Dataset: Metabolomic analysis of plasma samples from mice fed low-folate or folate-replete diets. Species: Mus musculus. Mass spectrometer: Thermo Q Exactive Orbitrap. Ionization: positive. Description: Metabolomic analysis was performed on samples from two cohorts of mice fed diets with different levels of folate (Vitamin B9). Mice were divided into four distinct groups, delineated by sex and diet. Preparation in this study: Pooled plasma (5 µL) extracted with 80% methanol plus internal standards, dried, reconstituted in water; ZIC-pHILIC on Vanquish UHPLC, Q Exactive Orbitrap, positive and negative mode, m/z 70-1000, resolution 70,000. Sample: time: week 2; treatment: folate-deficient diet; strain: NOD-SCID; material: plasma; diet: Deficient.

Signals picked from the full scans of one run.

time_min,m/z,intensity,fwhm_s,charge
19.97,212.085,3.6e5,81,-
19.97,351.937,1.9e5,45,-
19.97,233.967,1.5e5,41,-
19.97,150.027,1.5e5,122,-
19.97,438.841,1.3e5,57,-
19.97,352.921,1.3e5,36,-
19.97,161.096,7.2e4,91,-
27.13,1054.447,7.9e4,1,-
27.21,1089.783,8.3e4,4,-
27.28,1047.545,8.4e4,2,-
27.30,1092.032,8.7e4,2,-
27.30,1089.657,8.6e4,2,-
27.35,1092.160,7.7e4,2,-
27.36,1084.129,9.8e4,2,-
27.36,1080.436,7.3e4,2,-
27.38,1046.068,8.9e4,1,-
27.41,1067.056,8.0e4,2,-
27.41,1092.405,7.5e4,1,-
27.42,1094.283,8.0e4,3,-
27.45,1096.846,7.8e4,3,-
27.48,1091.660,3.2e5,8,-
27.48,1091.785,1.9e5,8,-
27.48,1090.032,9.8e4,6,-
27.49,1090.155,7.5e4,8,-
27.49,1091.409,1.9e5,8,-
27.49,1092.537,1.4e5,1,-
27.50,1043.139,8.6e4,2,-
27.50,1089.030,8.4e4,5,-
27.51,1089.407,3.0e5,6,-
27.51,1089.281,2.3e5,7,-
27.51,1091.534,2.4e5,5,-
27.51,1091.162,7.3e4,6,-
27.52,1089.155,1.3e5,5,2
27.52,1077.137,8.1e4,2,-
27.52,1073.149,7.4e4,3,-
27.52,1020.940,9.7e4,2,-
27.53,1089.533,2.8e5,7,-
27.53,1084.174,9.7e4,2,-
27.53,1094.903,7.6e4,6,-
27.53,1089.906,1.7e5,5,-
27.53,1092.158,1.6e5,7,-
27.53,1091.287,1.3e5,3,-
27.53,1092.775,7.2e4,2,-
27.54,1095.153,9.3e4,5,-
27.54,1095.030,7.9e4,1,-
27.54,1051.660,7.5e4,2,-
27.55,1089.782,1.9e5,9,-
27.55,1090.409,9.0e4,2,-
27.55,1092.281,1.6e5,6,-
27.56,1089.034,9.2e4,3,-
27.56,1090.807,7.8e4,3,-
27.56,1074.074,7.8e4,3,-
27.56,1046.692,1.3e5,2,-
27.56,1069.400,1.1e5,1,-
27.56,1053.425,7.3e4,2,-
27.57,1087.277,8.6e4,3,-
27.57,1094.154,7.8e4,4,2
27.57,1093.415,9.3e4,5,1
27.57,1021.301,8.1e4,3,-
27.57,1091.909,1.9e5,10,-
27.57,1078.283,9.6e4,2,-
27.58,1097.404,1.0e5,2,-
27.58,1054.538,8.2e4,3,-
27.59,1092.034,2.3e5,5,-
27.59,1083.473,1.4e5,2,-
27.59,1057.005,8.0e4,2,-
27.60,1090.164,7.4e4,3,-
27.60,1075.903,8.9e4,1,-
27.61,1045.690,7.8e4,3,-
27.61,1042.010,1.0e5,2,-
27.61,1043.322,7.2e4,3,-
27.62,1091.409,1.8e5,3,1
27.62,1081.919,8.0e4,2,-
27.62,1072.697,8.3e4,2,-
27.63,1054.870,7.8e4,2,-
27.64,1078.130,7.3e4,2,-
27.65,1077.701,8.9e4,1,-
27.70,1067.791,1.0e5,2,-
27.76,1050.426,7.2e4,2,-
